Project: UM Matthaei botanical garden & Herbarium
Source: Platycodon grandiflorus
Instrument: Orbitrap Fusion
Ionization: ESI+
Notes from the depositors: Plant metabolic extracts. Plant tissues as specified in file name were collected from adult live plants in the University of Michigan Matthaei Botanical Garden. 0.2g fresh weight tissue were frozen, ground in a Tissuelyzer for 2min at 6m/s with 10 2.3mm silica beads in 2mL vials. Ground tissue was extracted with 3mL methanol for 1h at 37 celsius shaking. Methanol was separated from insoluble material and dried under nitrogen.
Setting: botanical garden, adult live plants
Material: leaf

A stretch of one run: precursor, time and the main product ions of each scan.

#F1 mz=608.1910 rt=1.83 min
{"x": [365.1050,266.0745,134.0325,104.0712],
 "I": [100,89,21,4]}

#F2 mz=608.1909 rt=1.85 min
{"x": [365.1047,266.0744,134.0324,104.0707,604.4449,211.0538],
 "I": [100,85,13,3,2,2]}

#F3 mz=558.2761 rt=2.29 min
{"x": [132.1019,306.0802,86.0968,182.0809,174.0385,165.0548,136.0756,275.1104,306.0450,359.7070,167.8473,344.8266,282.7676,109.8682,270.7008,85.0650],
 "I": [100,51,45,39,22,15,11,10,4,4,4,3,3,3,3,3]}

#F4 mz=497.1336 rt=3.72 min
{"x": [225.0435,451.1269,317.0896,243.0540,331.0858,237.0282,497.1360,158.9968,345.0851,349.0956,219.0176,285.0650,201.0445,177.0067,327.0717,224.1699,254.8663,233.2071],
 "I": [100,40,29,29,28,11,10,10,9,9,8,6,6,4,4,4,3,3]}

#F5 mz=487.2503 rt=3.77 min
{"x": [179.0337,487.2520,325.1391,307.1286,85.0288,191.0815,441.1073,129.0546,341.0876,71.0496],
 "I": [100,87,20,8,5,3,3,3,2,2]}

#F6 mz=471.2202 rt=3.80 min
{"x": [471.2204,425.1478,443.1580,305.1046,281.1069,263.0944,453.2039],
 "I": [100,59,6,2,1,1,1]}

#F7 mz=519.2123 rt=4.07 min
{"x": [473.2054,353.1628,293.1419,311.1526,223.0998,241.1110,369.1217,519.2081,455.1943,283.1214,367.1389,437.1817,137.0600,265.1100,471.3143,299.0624,295.1582,385.1493],
 "I": [100,62,22,19,15,13,8,8,7,6,4,4,4,4,3,3,2,2]}

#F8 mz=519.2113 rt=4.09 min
{"x": [473.2057,353.1642,519.2111,311.1533,137.0598,299.0616,293.1404,487.1791,433.1410,243.2155,63.9873],
 "I": [100,49,30,18,17,14,11,8,6,6,6]}

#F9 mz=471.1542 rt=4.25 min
{"x": [323.1160,425.1460,355.1038,373.1185,305.1073,158.9973,365.1290,177.0072,453.2106,341.1288,98.9759,219.0182,205.9177,275.1631,67.9205],
 "I": [100,46,38,34,26,26,25,19,17,15,15,10,9,9,8]}

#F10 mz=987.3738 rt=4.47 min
{"x": [427.1635,469.1742,307.1213,445.1736,487.1862,289.1105,325.1330,331.1214,513.1648,409.1533,349.1318,311.1158],
 "I": [100,86,11,11,9,6,5,3,3,3,3,2]}

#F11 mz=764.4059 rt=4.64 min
{"x": [374.2168,272.1853,434.2380,153.0544,440.2997,212.1646,357.1337,325.1053,602.3593,339.1206,764.4025,335.0590,746.2592,670.5073,394.6623,82.9095,85.0288,251.7731],
 "I": [100,86,33,12,11,10,10,8,7,7,6,5,4,4,4,4,4,4]}

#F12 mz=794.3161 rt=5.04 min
{"x": [209.0806,191.0701,387.1429,151.0389,263.0913,181.0855,177.0543,181.0496,149.0596,167.0701,137.0598,417.1545,355.1182,193.0866,235.0957,153.0905,385.1283,93.0339],
 "I": [100,68,27,25,18,18,15,15,9,9,7,7,7,5,5,5,4,4]}

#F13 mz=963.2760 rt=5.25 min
{"x": [639.1702,477.1178,577.1708,621.1596,192.0779,495.1278,193.0859,603.1484,801.2262,323.0546,162.0676,209.0804,161.0596],
 "I": [100,13,10,10,7,7,5,3,3,3,3,2,2]}

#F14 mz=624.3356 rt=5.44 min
{"x": [624.3350,510.2679,414.2094,444.2736,300.1409,377.2312,287.1599,422.2928,208.0384,294.7397],
 "I": [100,19,18,2,2,2,1,1,1,1]}

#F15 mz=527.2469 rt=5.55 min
{"x": [527.2442,483.2533,509.2293,465.2440,279.1924,441.2458,260.9840,166.0791,183.9447,115.8936],
 "I": [100,41,21,9,7,5,5,5,4,4]}

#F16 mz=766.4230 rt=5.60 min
{"x": [214.1800,376.2324,442.3163,328.2472,344.2431,604.3638,229.1431,86.0605,212.1644,424.3064,506.2963,490.2999],
 "I": [100,21,20,12,11,7,5,4,4,4,3,2]}

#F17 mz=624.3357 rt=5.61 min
{"x": [492.2240,624.3353,398.2138,152.0562,526.2579,510.2710,342.1565,422.2917,414.2082,191.1065,377.2257],
 "I": [100,86,19,10,8,5,3,3,3,2,2]}

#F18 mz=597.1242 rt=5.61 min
{"x": [433.0918,311.0545,597.1246,337.0342,461.0867,579.1143,405.0961,479.1013,281.0813,435.1089,153.0179,190.8232,551.1219,92.1024,191.0691,73.9564,52.9797,119.9501],
 "I": [100,81,77,60,54,9,8,7,7,6,5,4,4,4,3,3,3,3]}

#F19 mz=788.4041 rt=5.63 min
{"x": [788.4030,398.2144,626.3514,690.3316,747.5519,564.3481,413.1759,402.2955,401.2843,255.0413,133.9654,170.1240],
 "I": [100,32,17,14,7,7,6,5,5,5,4,4]}

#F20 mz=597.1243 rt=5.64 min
{"x": [433.0919,461.0867,597.1238,311.0548,337.0363,405.0970,435.1075,479.0954,335.1382,153.0181,335.1725,418.0666,401.0630,457.4010,579.1095,337.0697,381.8346,82.9162],
 "I": [100,97,80,25,18,12,12,12,7,7,6,5,5,4,4,4,3,3]}

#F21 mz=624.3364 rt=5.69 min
{"x": [624.3342,398.2150,526.2640,510.2684,414.2086,444.2693,377.2269,300.1412,427.7405,446.0055,196.0321,276.2737],
 "I": [100,25,12,8,4,3,3,2,2,2,2,2]}

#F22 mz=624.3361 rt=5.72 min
{"x": [624.3350,398.2144,526.2617,377.2288,249.1095,444.2698,422.2892,300.1414,429.2522,476.8314,129.1353],
 "I": [100,30,14,3,2,2,2,1,1,1,1]}

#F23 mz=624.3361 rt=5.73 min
{"x": [624.3346,398.2146,526.2623,444.2722,249.1093,422.2876,398.2656,486.1433,379.1053,143.1900,381.1832,461.0783,433.1305,116.0490,59.9357],
 "I": [100,27,13,3,2,2,2,1,1,1,1,1,1,1,1]}

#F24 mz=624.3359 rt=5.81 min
{"x": [624.3343,398.2149,526.2620,377.2281,444.2685,283.1485,303.1543,313.7358,157.0384,252.7368],
 "I": [100,24,16,3,2,2,1,1,1,1]}

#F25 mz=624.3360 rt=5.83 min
{"x": [624.3348,398.2147,526.2613,444.2723,422.2883,589.0173,308.8381],
 "I": [100,20,11,4,3,2,2]}

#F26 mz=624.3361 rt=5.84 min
{"x": [624.3344,398.2133,526.2618,228.2725,101.9406],
 "I": [100,22,11,3,3]}

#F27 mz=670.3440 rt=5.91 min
{"x": [142.1225,572.2711,335.1571,324.2170,528.2777,390.1766,670.3491,335.2142,422.2884,335.1217,450.6861,82.9146,225.9608,164.8586,258.9560,87.0906],
 "I": [100,70,28,27,21,17,17,14,10,10,9,9,8,7,6,6]}

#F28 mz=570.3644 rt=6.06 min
{"x": [570.3663,335.1885,408.3129,335.1504,335.2486,72.0354,187.0236,75.9383,118.1145],
 "I": [100,10,5,4,4,3,2,2,2]}

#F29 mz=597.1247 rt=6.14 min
{"x": [597.1238,479.0974,461.0873,433.0939,286.0482,401.0676,177.0546,257.0450,335.1914,285.0395,297.0384,335.2561,335.1565,137.0594,401.1104,82.9166,400.6783,415.3833],
 "I": [100,51,33,24,20,17,16,16,13,9,7,4,4,4,4,3,3,3]}

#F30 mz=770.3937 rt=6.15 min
{"x": [770.3937,560.2663,335.1872,406.2926,335.2285,746.1412,428.2755,656.8527,672.3206,670.5391,631.4435,688.2419,243.7572,713.7662,752.6567,549.4705,510.4862,79.0245],
 "I": [100,26,20,14,13,12,9,8,8,8,8,8,7,7,7,7,7,7]}

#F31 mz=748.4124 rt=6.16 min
{"x": [214.1800,424.3044,326.2321,376.2312,229.1429,538.2881,586.3568,488.2896,130.8775,524.4205,579.2253,406.2967,332.2968,143.1057,302.6984,86.0607,183.1141,258.0058],
 "I": [100,39,37,14,13,9,7,4,3,3,3,3,3,3,3,3,3,3]}

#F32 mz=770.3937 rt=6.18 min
{"x": [770.3945,560.2676,672.3203,406.2946,451.1064,386.3287,127.0769,126.1186],
 "I": [100,21,11,10,7,7,6,6]}

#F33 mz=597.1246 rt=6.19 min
{"x": [597.1227,479.0977,461.0858,433.0909,286.0473,257.0437,401.0651,177.0546,285.0396,137.0599,297.0381,435.1031,174.9273,373.0694,406.3883,579.1069,352.2635,66.0193],
 "I": [100,56,41,26,21,20,19,15,8,8,6,5,5,5,5,4,4,4]}

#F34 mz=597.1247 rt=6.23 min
{"x": [597.1238,479.0957,461.0856,433.0910,286.0471,335.1997,401.0662,177.0550,257.0438,335.1614,137.0597,297.0382,285.0373,312.0824,103.8700,522.1976,82.9176,335.2696],
 "I": [100,46,34,22,21,19,17,16,13,10,9,7,6,6,5,5,5,4]}

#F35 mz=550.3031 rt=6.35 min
{"x": [550.3022,335.1824,335.2234,423.9448,458.2817,57.0707,327.0067,224.8691,83.0910],
 "I": [100,20,16,8,8,7,7,6,6]}

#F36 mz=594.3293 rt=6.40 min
{"x": [594.3298,335.1992,82.9146,335.1664,335.2746,493.2372,276.2866,329.3902,148.1119,61.0875],
 "I": [100,29,10,7,7,7,7,6,6,6]}

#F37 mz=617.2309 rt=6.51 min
{"x": [617.2289,335.1826,282.9798,317.1787,335.2225,300.9883,264.9698,375.0257,391.2177,281.1569,82.9104,171.8121],
 "I": [100,17,15,15,11,10,9,7,5,5,5,4]}

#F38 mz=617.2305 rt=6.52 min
{"x": [617.2292,317.1773,282.9795,300.9893,264.9679,289.3217,390.3647,441.6710,128.9812,174.0376,252.1252],
 "I": [100,20,19,13,6,4,4,4,4,4,3]}

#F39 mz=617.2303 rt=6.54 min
{"x": [617.2300,282.9793,317.1786,300.9893,264.9689,357.0165,375.0253,335.1902,371.9818,391.2151,182.9951,181.0260,129.8841,175.1154,278.2445],
 "I": [100,17,13,7,7,5,5,4,3,3,3,2,2,2,2]}

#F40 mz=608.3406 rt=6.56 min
{"x": [608.3400,398.2141,510.2681,428.2762,89.9646],
 "I": [100,20,19,4,2]}

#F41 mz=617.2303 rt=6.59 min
{"x": [617.2291,282.9789,317.1787,300.9899,375.0281,357.0155,264.9682,391.2151,335.1871,246.9563,445.5086,393.9778],
 "I": [100,22,17,9,7,7,6,4,4,3,2,2]}

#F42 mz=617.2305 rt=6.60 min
{"x": [617.2291,282.9793,317.1782,335.2169,300.9889,375.0266,357.0157,264.9687,391.2171,335.1768,246.9584,182.9967,386.4243,394.7709],
 "I": [100,20,15,11,10,8,8,7,7,6,4,4,3,3]}

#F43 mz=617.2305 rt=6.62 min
{"x": [617.2294,282.9789,317.1802,335.2196,335.1786,300.9887,264.9684,357.0154,375.0259,557.2057,391.2135,82.9209,499.0234,245.9858,296.9952,335.2978,373.9993,181.9559],
 "I": [100,17,15,10,9,9,8,7,5,4,4,4,3,3,3,3,3,3]}

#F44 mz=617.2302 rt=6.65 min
{"x": [617.2289,282.9795,335.2159,335.1743,300.9883,317.1781,391.2148,335.2910,375.0281,113.1437,262.0708,89.0602,72.9892,56.9051],
 "I": [100,17,16,13,10,10,9,8,6,5,5,5,5,4]}

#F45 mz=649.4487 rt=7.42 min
{"x": [223.1299,177.0882,253.1404,207.0987,193.1194,269.1715,299.1814,283.1515,131.1064,369.2240,59.0498],
 "I": [100,85,57,45,33,8,8,5,4,4,4]}

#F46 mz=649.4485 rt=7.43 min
{"x": [223.1299,177.0881,253.1403,207.0986,193.1195,299.1822,269.1714,131.1068,283.1505,59.0499,369.2234,297.1662],
 "I": [100,89,61,52,35,10,9,6,5,3,3,2]}

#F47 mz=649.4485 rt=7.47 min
{"x": [223.1299,177.0882,253.1404,207.0987,193.1194,269.1718,299.1826,369.2246,131.1067,283.1508,59.0498,251.1253,339.2144,297.1647],
 "I": [100,95,62,55,38,10,8,6,5,4,4,3,2,2]}

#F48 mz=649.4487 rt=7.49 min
{"x": [223.1300,177.0882,253.1404,207.0987,193.1195,299.1820,269.1716,369.2238,131.1067,283.1508,59.0499,251.1252,339.2144,297.1671],
 "I": [100,99,62,53,40,9,9,6,5,3,3,2,2,2]}

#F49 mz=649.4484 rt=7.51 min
{"x": [177.0882,223.1299,253.1403,207.0987,193.1194,269.1719,299.1826,369.2244,131.1067,283.1513,59.0498,251.1250,267.1565],
 "I": [100,96,61,58,38,8,7,5,5,4,3,3,2]}

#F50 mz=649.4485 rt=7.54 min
{"x": [177.0882,223.1300,253.1404,207.0987,193.1195,269.1728,299.1823,369.2241,131.1069,59.0500,283.1509,339.2144],
 "I": [100,96,53,52,38,7,6,6,5,4,3,2]}

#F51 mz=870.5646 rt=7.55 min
{"x": [870.5637,592.2670,519.2383,531.2385,591.2598,520.2458,548.2780,533.2539,459.2171,593.2753,838.5389,492.2526,460.2253,560.2407,516.2501,594.2796,505.2221,532.2448],
 "I": [100,23,13,12,11,9,7,6,4,3,3,2,2,2,2,1,1,1]}

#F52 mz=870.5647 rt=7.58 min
{"x": [870.5638,592.2670,519.2383,531.2386,591.2599,520.2460,548.2779,533.2546,459.2173,838.5399,460.2255,593.2767,492.2508,560.2397,516.2505,532.2471,505.2220,503.2438],
 "I": [100,23,13,13,10,9,7,5,3,3,3,3,2,2,1,1,1,1]}

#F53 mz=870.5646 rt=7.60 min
{"x": [870.5640,592.2671,531.2388,519.2386,591.2598,520.2465,548.2776,533.2547,838.5370,459.2179,492.2516,593.2756,460.2261,560.2396,516.2525,532.2468,503.2452,505.2189],
 "I": [100,24,13,12,11,9,7,5,3,3,3,3,2,2,1,1,1,1]}

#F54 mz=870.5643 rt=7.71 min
{"x": [870.5637,592.2672,531.2385,519.2385,591.2599,520.2462,548.2778,533.2539,593.2745,459.2171,838.5385,492.2507,460.2243,560.2423,594.2791,516.2497,532.2463,505.2235],
 "I": [100,24,13,12,11,9,6,6,5,4,3,3,3,2,2,1,1,1]}

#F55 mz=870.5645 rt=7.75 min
{"x": [870.5636,592.2670,531.2386,519.2385,591.2598,520.2464,548.2774,533.2545,593.2745,459.2170,838.5391,492.2509,460.2246,560.2418,594.2782,516.2501,532.2462,503.2455],
 "I": [100,24,12,11,11,9,7,5,5,3,3,3,2,2,1,1,1,1]}

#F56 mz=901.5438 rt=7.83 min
{"x": [605.2388,623.2480,901.5536,545.2177,622.2375,563.2242,873.5506,573.2126,591.2613,595.2529,562.2191,883.5369,621.2328,529.2229,517.2234,589.2447,841.5224,577.2449],
 "I": [100,94,66,28,24,18,13,12,10,5,5,5,5,5,4,4,3,2]}

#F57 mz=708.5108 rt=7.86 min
{"x": [551.3279,495.2655,607.3903,663.4530,439.2029,57.0705],
 "I": [100,88,81,57,11,3]}

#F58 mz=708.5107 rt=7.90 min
{"x": [551.3278,495.2653,607.3902,663.4531,439.2029,57.0707],
 "I": [100,91,87,55,13,2]}

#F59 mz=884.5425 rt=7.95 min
{"x": [884.5430,605.2389,545.2179,606.2455,533.2177,547.2338,534.2249,852.5163,562.2567,607.2542,574.2192,546.2228,474.2041,517.2231,506.2300,473.1961,530.2292,573.2103],
 "I": [100,34,33,28,17,9,9,7,7,5,4,4,3,3,3,3,2,2]}

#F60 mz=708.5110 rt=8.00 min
{"x": [551.3279,495.2654,607.3904,663.4528,439.2024],
 "I": [100,95,92,55,13]}

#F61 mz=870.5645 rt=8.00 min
{"x": [870.5636,592.2668,531.2386,519.2383,591.2595,520.2460,548.2775,533.2542,838.5370,459.2172,593.2744,492.2512,460.2248,560.2413,516.2528,532.2452,503.2454,505.2180],
 "I": [100,27,14,13,11,10,7,6,4,4,3,3,2,2,1,1,1,1]}

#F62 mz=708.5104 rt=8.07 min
{"x": [551.3276,495.2654,607.3904,663.4527,439.2022],
 "I": [100,91,89,63,12]}

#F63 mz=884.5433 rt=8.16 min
{"x": [884.5428,605.2389,545.2178,606.2458,533.2175,547.2338,534.2251,852.5164,562.2571,607.2536,574.2192,546.2222,474.2058,517.2220,530.2292,473.1964,506.2323,573.2134],
 "I": [100,36,32,28,17,11,8,7,7,6,4,4,3,3,3,2,2,2]}

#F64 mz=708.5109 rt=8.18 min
{"x": [551.3279,495.2654,607.3904,663.4529,439.2033],
 "I": [100,92,84,54,12]}

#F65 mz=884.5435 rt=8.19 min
{"x": [884.5428,605.2386,545.2178,606.2457,533.2175,547.2334,534.2245,852.5172,562.2563,607.2538,574.2200,546.2234,517.2237,530.2296,474.2028,473.1976,506.2307,608.2598],
 "I": [100,37,36,30,19,12,10,7,7,7,5,4,3,3,3,3,3,2]}

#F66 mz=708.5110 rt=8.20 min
{"x": [551.3281,495.2654,607.3906,663.4527,439.2046,57.0706,383.1430,89.0601],
 "I": [100,94,92,60,12,3,2,2]}

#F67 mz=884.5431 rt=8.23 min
{"x": [884.5425,605.2388,545.2179,606.2454,533.2178,547.2337,534.2248,852.5163,562.2574,607.2542,574.2202,474.2036,517.2241,546.2242,530.2295,473.1966,506.2304,573.2114],
 "I": [100,38,35,30,19,13,9,8,7,7,5,4,3,3,3,3,2,2]}

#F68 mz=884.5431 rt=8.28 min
{"x": [884.5429,545.2180,605.2390,606.2460,533.2175,547.2335,534.2249,852.5159,562.2567,607.2536,574.2184,474.2036,546.2222,530.2305,517.2239,473.1955,506.2298,573.2117],
 "I": [100,39,38,33,20,14,10,8,8,8,5,4,4,4,3,3,3,2]}

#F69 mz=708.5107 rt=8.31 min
{"x": [551.3277,607.3903,495.2650,663.4526,439.2027],
 "I": [100,96,96,62,13]}

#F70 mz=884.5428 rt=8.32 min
{"x": [884.5427,605.2386,545.2176,606.2458,533.2172,547.2334,534.2245,607.2542,852.5162,562.2562,574.2202,474.2044,517.2229,546.2224,473.1966,530.2311,506.2288,608.2591],
 "I": [100,35,33,26,17,11,10,7,7,7,4,3,3,3,3,3,3,2]}

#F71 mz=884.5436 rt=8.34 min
{"x": [884.5429,605.2390,545.2180,606.2459,533.2177,547.2331,534.2247,562.2564,607.2539,852.5179,574.2193,474.2042,517.2228,473.1959,546.2252,506.2308,530.2317,573.2120],
 "I": [100,40,37,32,20,12,10,8,7,7,5,4,4,3,3,3,2,2]}

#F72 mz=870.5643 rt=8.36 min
{"x": [870.5636,592.2669,519.2384,531.2383,591.2595,520.2460,548.2778,533.2543,593.2740,459.2168,838.5366,492.2502,460.2248,560.2405,516.2523,532.2458,594.2785,503.2435],
 "I": [100,28,14,14,12,9,6,6,4,4,3,3,3,2,1,1,1,1]}

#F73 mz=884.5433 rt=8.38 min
{"x": [884.5425,605.2388,545.2177,606.2456,533.2176,547.2333,534.2242,852.5175,562.2566,607.2542,574.2206,474.2041,517.2224,473.1957,530.2297,546.2231,506.2320,573.2145],
 "I": [100,36,35,27,18,11,9,8,7,6,5,4,4,3,3,3,3,2]}

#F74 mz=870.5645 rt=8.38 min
{"x": [870.5637,592.2670,519.2386,531.2386,591.2598,520.2462,548.2778,533.2539,593.2753,459.2173,838.5393,492.2517,460.2249,560.2429,516.2501,594.2820,505.2211,532.2465],
 "I": [100,26,14,13,11,9,7,6,4,4,3,3,3,2,1,1,1,1]}
